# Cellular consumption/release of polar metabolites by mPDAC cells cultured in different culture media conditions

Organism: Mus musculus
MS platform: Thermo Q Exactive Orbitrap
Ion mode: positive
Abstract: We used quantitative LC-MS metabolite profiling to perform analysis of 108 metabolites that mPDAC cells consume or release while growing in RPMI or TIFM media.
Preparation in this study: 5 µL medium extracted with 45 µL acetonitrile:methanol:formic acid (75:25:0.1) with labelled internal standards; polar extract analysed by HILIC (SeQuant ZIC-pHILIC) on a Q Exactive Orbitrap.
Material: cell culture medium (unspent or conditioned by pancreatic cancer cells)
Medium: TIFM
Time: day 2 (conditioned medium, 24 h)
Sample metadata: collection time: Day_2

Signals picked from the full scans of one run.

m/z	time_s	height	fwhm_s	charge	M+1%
76.031	526	7.0e4	11	-	-
187.108	526	6.2e4	19	-	-
234.919	526	6.2e4	11	-	-
92.071	526	5.3e4	19	-	-
107.081	526	5.2e4	6	-	-
102.092	526	5.1e4	28	-	-
342.190	526	4.8e4	7	-	-
218.103	526	4.1e4	23	-	-
228.100	527	1.1e5	12	-	-
302.148	527	9.6e4	20	-	-
438.380	527	6.8e4	36	-	-
405.200	527	5.8e4	19	-	-
114.788	527	5.6e4	10	-	-
231.125	527	5.6e4	14	-	-
152.102	527	5.0e4	10	-	-
496.422	527	4.7e4	19	-	-
192.160	527	4.6e4	26	-	-
316.190	527	4.6e4	11	-	-
138.055	527	4.4e4	23	-	-
278.212	527	4.2e4	19	-	-
500.892	527	4.1e4	17	-	-
350.327	527	3.9e4	8	-	-
86.060	528	3.3e5	14	-	-
247.106	528	1.8e5	17	-	-
123.041	528	1.7e5	19	-	-
217.111	528	1.4e5	11	-	-
180.087	528	1.2e5	18	-	-
234.118	528	1.1e5	13	-	-
188.129	528	7.6e4	14	-	-
401.888	528	5.3e4	8	-	-
600.851	528	4.4e4	11	-	-
247.130	530	1.3e5	11	-	-
148.061	530	1.1e5	13	-	-
122.027	530	7.6e4	16	-	-
170.118	530	6.0e4	33	-	-
94.053	530	5.6e4	33	-	-
286.734	530	4.3e4	11	-	-
168.077	531	3.9e5	17	1	9
162.098	531	1.7e5	12	-	-
189.088	531	1.2e5	17	-	-
211.130	531	1.1e5	16	-	-
129.103	531	1.0e5	20	-	-
210.088	531	5.9e4	24	-	-
192.144	531	5.7e4	10	-	-
180.102	531	5.5e4	19	-	-
177.070	531	4.6e4	23	-	-
202.108	531	4.0e4	19	-	-
289.153	532	4.9e5	13	-	-
279.120	532	2.0e5	12	-	-
300.260	532	1.7e5	12	-	-
158.057	532	1.6e5	11	-	-
203.115	532	1.2e5	18	-	-
174.098	532	1.1e5	14	-	-
280.154	532	9.3e4	19	-	-
112.087	532	9.1e4	23	-	-
154.117	532	8.6e4	10	-	-
198.191	532	7.0e4	13	-	-
399.892	532	6.1e4	11	-	-
238.200	532	5.9e4	31	-	-
262.125	532	5.9e4	14	-	-
279.148	532	5.4e4	7	-	-
171.105	532	4.1e4	20	-	-
178.108	532	3.9e4	11	-	-
357.136	533	1.6e5	12	-	-
150.634	533	1.4e5	16	-	-
212.114	533	1.2e5	11	-	-
263.136	533	1.1e5	13	-	-
147.077	533	7.5e4	22	-	-
266.127	533	6.9e4	8	-	-
172.153	533	6.0e4	24	-	-
340.349	533	5.3e4	17	-	-
419.317	533	4.6e4	11	-	-
208.128	533	4.5e4	25	-	-
330.203	533	4.4e4	16	-	-
240.176	534	9.5e4	11	-	-
222.113	534	9.2e4	38	-	-
334.141	534	8.8e4	11	-	-
272.127	534	8.2e4	10	-	-
163.110	534	8.0e4	11	-	-
292.153	534	5.6e4	11	-	-
114.092	534	4.6e4	17	-	-
424.364	534	4.6e4	17	-	-
122.097	534	4.5e4	13	-	-
243.135	534	4.3e4	8	-	-
181.100	534	4.2e4	7	-	-
283.166	534	4.0e4	24	-	-
167.082	534	4.0e4	22	-	-
108.069	534	3.9e4	19	-	-
186.088	536	2.3e5	29	-	-
253.079	536	1.5e5	12	-	-
197.151	536	1.0e5	11	-	-
183.116	536	9.8e4	13	-	-
337.136	536	7.5e4	11	-	-
186.149	536	4.7e4	6	-	-
320.167	537	6.8e5	11	-	-
203.016	537	3.7e5	12	-	-
254.070	537	1.5e5	14	-	-
80.948	537	1.1e5	11	-	-
260.975	537	1.0e5	11	-	-
319.164	537	6.3e4	12	-	-
262.972	537	4.9e4	6	-	-
289.136	537	4.3e4	7	-	-
138.907	537	3.9e4	16	-	-
233.064	538	4.9e5	17	-	-
238.992	538	1.9e5	10	-	-
424.001	538	7.6e4	14	-	-
265.159	538	5.2e4	17	-	-
125.108	538	4.0e4	16	-	-
205.069	539	3.4e5	12	-	-
212.085	539	1.4e5	26	-	-
244.191	539	1.4e5	30	-	-
354.337	539	1.1e5	5	-	-
336.327	539	1.0e5	26	-	-
226.181	539	9.1e4	25	-	-
376.898	539	7.1e4	12	-	-
240.990	539	6.2e4	10	-	-
416.216	539	5.6e4	13	-	-
278.249	539	4.1e4	14	-	-
687.203	540	2.6e5	14	-	-
181.034	540	1.6e5	10	-	-
131.082	540	1.0e5	16	-	-
722.979	540	1.0e5	6	-	-
302.137	540	1.0e5	12	-	-
724.976	540	5.9e4	7	-	-
583.174	540	5.8e4	14	-	-
686.200	540	5.2e4	12	-	-
726.972	540	4.9e4	6	-	-
118.082	540	4.2e4	14	-	-
159.052	542	2.4e5	8	-	-
176.078	542	1.2e5	7	-	-
637.986	542	5.8e4	12	-	-
215.103	542	5.1e4	26	-	-
314.147	542	4.5e4	13	-	-
228.108	543	1.7e5	8	-	-
423.989	543	5.1e4	5	-	-
118.091	543	4.5e4	11	-	-
313.984	544	7.7e4	13	-	-
499.057	544	6.9e4	12	-	-
210.098	544	6.8e4	17	-	-
158.101	544	5.7e4	32	-	-
350.327	544	4.2e4	11	-	-
353.233	545	1.2e5	15	-	-
284.107	545	1.2e5	11	-	-
115.123	545	4.5e4	24	-	-
130.050	546	1.7e5	17	-	-
336.054	546	7.9e4	13	-	-
501.055	546	6.1e4	13	-	-
198.011	546	4.7e4	15	-	-
660.064	546	4.1e4	8	-	-
709.074	548	7.9e5	13	1	12
875.073	548	1.0e5	11	1	82
872.077	548	1.0e5	12	-	-
553.060	548	9.5e4	11	-	-
552.061	548	9.4e4	8	-	-
226.069	548	7.8e4	10	-	-
79.451	548	6.3e4	11	-	-
177.044	548	6.1e4	11	-	-
717.062	549	9.6e5	13	1	6
707.076	549	1.9e5	12	-	-
340.048	549	1.4e5	12	-	-
721.056	549	1.2e5	12	-	-
607.060	549	8.3e4	6	1	39
79.229	549	7.8e4	10	-	-
446.054	549	7.5e4	12	-	-
285.048	549	6.3e4	7	-	-
605.064	549	6.2e4	11	-	-
497.060	549	6.0e4	15	-	-
79.007	549	6.0e4	12	-	-
179.041	549	5.9e4	11	-	-
283.050	549	4.4e4	6	-	-
448.052	549	4.1e4	12	-	-
120.066	550	8.0e5	4	-	-
338.051	550	1.2e5	13	-	-
874.074	550	1.1e5	11	-	-
554.058	550	8.0e4	12	-	-
871.079	550	7.6e4	10	-	-
550.064	550	6.1e4	10	-	-
556.055	550	4.0e4	8	-	-
873.076	551	1.2e5	10	-	-
252.145	551	9.8e4	24	-	-
246.244	551	7.3e4	37	-	-
342.045	551	5.7e4	10	-	-
551.064	551	5.1e4	10	-	-
718.023	552	2.9e5	18	-	-
722.018	552	1.6e5	18	-	-
212.087	552	1.4e5	20	-	-
720.020	553	2.4e5	18	-	-
716.026	553	2.4e5	19	-	-
204.118	553	1.6e5	8	-	-
714.029	553	1.4e5	18	-	-
179.104	553	1.0e5	14	-	-
153.078	553	9.4e4	9	-	-
203.053	555	7.1e5	12	-	-
198.098	555	6.7e5	13	-	-
105.043	555	6.3e5	8	-	-
124.087	555	5.5e5	8	-	-
227.125	555	5.0e5	7	-	-
244.080	555	3.9e5	9	-	-
233.064	555	2.8e5	7	-	-
209.073	555	1.8e5	6	-	-
244.119	555	1.7e5	7	-	-
308.092	555	1.6e5	8	-	-
178.109	555	1.3e5	4	-	-
250.100	555	1.2e5	6	-	-
290.270	555	1.0e5	41	-	-
720.981	555	9.8e4	4	-	-
250.988	555	9.2e4	4	-	-
171.077	555	8.9e4	17	-	-
119.072	556	9.6e5	7	-	-
302.072	556	5.2e5	11	-	-
212.114	556	4.2e5	8	-	-
152.048	556	3.9e5	48	-	-
254.116	556	3.7e5	8	-	-
149.115	556	2.8e5	7	-	-
214.100	556	2.5e5	9	-	-
212.085	556	2.1e5	23	-	-
236.105	556	2.0e5	8	-	-
285.170	556	2.0e5	7	-	-
301.075	556	1.8e5	6	-	-
271.143	556	1.5e5	8	-	-
221.989	556	1.5e5	6	-	-
139.087	556	1.4e5	5	-	-
139.018	556	1.1e5	5	-	-
330.171	556	9.1e4	6	-	-
131.092	557	8.9e5	9	-	-
147.115	557	8.8e5	12	-	-
234.078	557	6.4e5	9	-	-
136.079	557	5.2e5	7	-	-
203.184	557	2.9e5	47	-	-
129.104	557	2.0e5	5	-	-
234.055	557	1.9e5	6	-	-
76.076	557	1.8e5	8	-	-
385.005	557	1.4e5	5	-	-
86.066	557	1.4e5	5	-	-
195.089	557	9.8e4	6	-	-
332.148	558	8.2e5	8	-	-
120.061	558	6.2e5	4	-	-
120.078	558	2.2e5	5	-	-
134.081	559	8.4e5	4	-	-
156.097	559	5.5e5	7	-	-
95.061	559	3.0e5	6	-	-
156.056	559	3.0e5	5	-	-
200.041	559	2.3e5	5	-	-
164.030	562	7.6e5	11	-	-
74.097	563	8.3e5	58	-	-
93.019	570	9.9e5	22	-	-
74.247	575	1.0e6	9	-	-
74.853	579	1.0e6	7	-	-
287.218	579	9.8e5	9	-	-
90.042	581	7.1e5	12	-	-
485.011	582	9.2e5	8	-	-
184.731	582	8.4e5	11	-	-
411.560	584	5.6e5	15	-	-
147.095	588	1.0e6	11	-	-
350.414	588	7.6e5	15	-	-
147.062	589	1.0e6	13	-	-
130.036	589	5.9e5	13	-	-
152.076	589	5.8e5	13	-	-
131.047	590	9.8e5	13	-	-
119.260	590	7.9e5	5	-	-
158.611	590	4.7e5	14	-	-
340.660	590	4.5e5	11	-	-
149.338	590	4.1e5	13	-	-
105.085	591	9.3e5	13	-	-
358.105	591	9.0e5	9	-	-
395.817	591	3.8e5	13	-	-
134.084	592	6.7e5	7	-	-
129.076	592	6.2e5	16	-	-
358.165	592	5.6e5	12	-	-
73.611	592	3.0e5	15	-	-
147.089	594	9.1e5	5	-	-
343.098	594	7.5e5	8	-	-
206.247	594	4.0e5	14	-	-
312.400	594	4.0e5	8	-	-
146.713	594	3.5e5	9	-	-
150.226	594	3.2e5	11	-	-
320.608	594	3.2e5	9	-	-
74.218	594	3.1e5	13	-	-
78.099	594	2.6e5	12	-	-
315.199	595	8.7e5	15	-	-
130.058	595	4.9e5	8	-	-
99.056	595	4.7e5	8	-	-
211.764	595	4.6e5	16	-	-
168.776	595	4.4e5	8	-	-
136.105	595	4.0e5	14	-	-
147.060	596	1.0e6	14	-	-
172.080	596	8.2e5	13	-	-
207.125	596	4.8e5	9	-	-
184.731	596	3.8e5	12	-	-
393.079	596	3.6e5	9	-	-
637.989	597	9.4e5	9	-	-
131.022	597	7.2e5	12	-	-
204.124	597	6.8e5	7	-	-
74.540	597	2.5e5	8	-	-
124.087	598	9.1e5	18	-	-
376.052	598	6.2e5	15	-	-
127.022	598	6.0e5	6	-	-
141.114	598	5.8e5	53	-	-
253.033	598	4.7e5	5	-	-
518.094	598	3.6e5	8	-	-
159.439	598	3.5e5	11	-	-
214.100	598	2.6e5	9	-	-
88.783	598	2.4e5	8	-	-
865.336	599	3.6e5	6	-	-
274.275	599	3.3e5	5	-	-
166.098	599	3.0e5	28	-	-
271.359	599	2.9e5	9	-	-
74.239	599	2.7e5	9	-	-
241.155	601	4.2e5	24	-	-
271.363	601	4.1e5	9	-	-
459.187	603	4.0e5	12	-	-
776.081	603	3.2e5	8	-	-
98.952	603	1.7e5	9	-	-
172.097	604	5.7e5	11	-	-
401.038	604	2.7e5	13	-	-
132.106	604	2.6e5	11	-	-
245.136	604	1.7e5	6	-	-
85.210	604	1.4e5	11	-	-
460.195	605	9.1e5	9	-	-
132.088	605	5.7e5	13	-	-
179.084	605	3.4e5	8	-	-
261.067	605	1.7e5	13	-	-
146.082	607	4.3e5	21	-	-
151.008	607	3.4e5	19	-	-
398.034	607	3.2e5	13	-	-
196.092	607	3.1e5	8	-	-
132.038	607	3.0e5	9	-	-
166.108	607	2.4e5	6	-	-
134.077	607	2.3e5	12	-	-
168.139	607	2.1e5	14	-	-
178.123	607	1.7e5	13	-	-
124.079	607	1.6e5	7	-	-
130.108	608	5.2e5	30	-	-
106.087	608	4.7e5	51	-	-
104.080	608	3.5e5	6	-	-
219.077	608	3.0e5	8	-	-
172.061	608	2.7e5	9	-	-
107.081	608	2.3e5	10	-	-
74.060	608	1.8e5	11	-	-
104.086	608	1.6e5	10	-	-
74.234	608	1.0e5	9	-	-
355.369	609	3.8e5	26	-	-
424.029	609	3.4e5	6	-	-
139.019	609	1.8e5	11	-	-
169.986	610	4.5e5	13	-	-
152.048	610	4.3e5	32	-	-
90.074	610	3.2e5	10	-	-
295.001	610	2.2e5	6	-	-
248.135	610	1.9e5	12	-	-
400.245	610	1.7e5	9	-	-
98.833	610	1.3e5	5	-	-
903.639	610	1.0e5	7	-	-
70.637	610	9.2e4	11	-	-
128.071	611	6.8e5	15	-	-
339.346	611	2.9e5	21	-	-
274.275	611	2.5e5	12	-	-
163.108	611	2.1e5	8	-	-
172.990	611	1.9e5	11	-	-
210.098	611	1.7e5	10	-	-
158.082	611	1.6e5	8	-	-
316.983	611	1.4e5	8	-	-
154.045	611	1.3e5	9	-	-
104.075	612	9.1e5	6	-	-
155.043	612	5.5e5	15	-	-
432.239	612	4.1e5	48	-	-
104.081	612	3.9e5	7	-	-
104.076	612	3.2e5	12	-	-
137.046	612	2.7e5	18	-	-
240.143	612	2.6e5	20	-	-
104.060	612	2.3e5	12	-	-
76.076	612	2.0e5	8	-	-
313.176	612	2.0e5	7	-	-
173.121	612	1.7e5	8	-	-
104.067	614	7.5e5	6	-	-
210.138	614	3.5e5	9	-	-
212.140	614	2.7e5	21	-	-
277.200	614	2.3e5	15	-	-
553.841	614	2.2e5	8	-	-
185.129	614	1.7e5	5	-	-
230.140	614	1.2e5	8	-	-
112.087	614	9.0e4	6	-	-
169.059	615	8.4e5	11	-	-
105.043	615	4.2e5	17	-	-
174.076	615	3.6e5	14	-	-
267.098	615	2.4e5	11	-	-
209.134	615	2.1e5	9	-	-
261.122	615	1.9e5	9	-	-
283.210	615	1.5e5	6	-	-
85.186	615	9.3e4	6	-	-
315.159	616	6.7e5	14	-	-
308.092	616	2.5e5	8	-	-
130.087	616	1.8e5	13	-	-
150.087	617	3.9e5	7	-	-
292.153	617	2.6e5	8	-	-
91.050	617	1.6e5	6	-	-
175.072	618	4.9e5	9	-	-
318.125	618	3.9e5	13	-	-
237.197	620	4.1e5	14	-	-
331.071	620	3.1e5	7	-	-
90.092	620	2.3e5	4	-	-
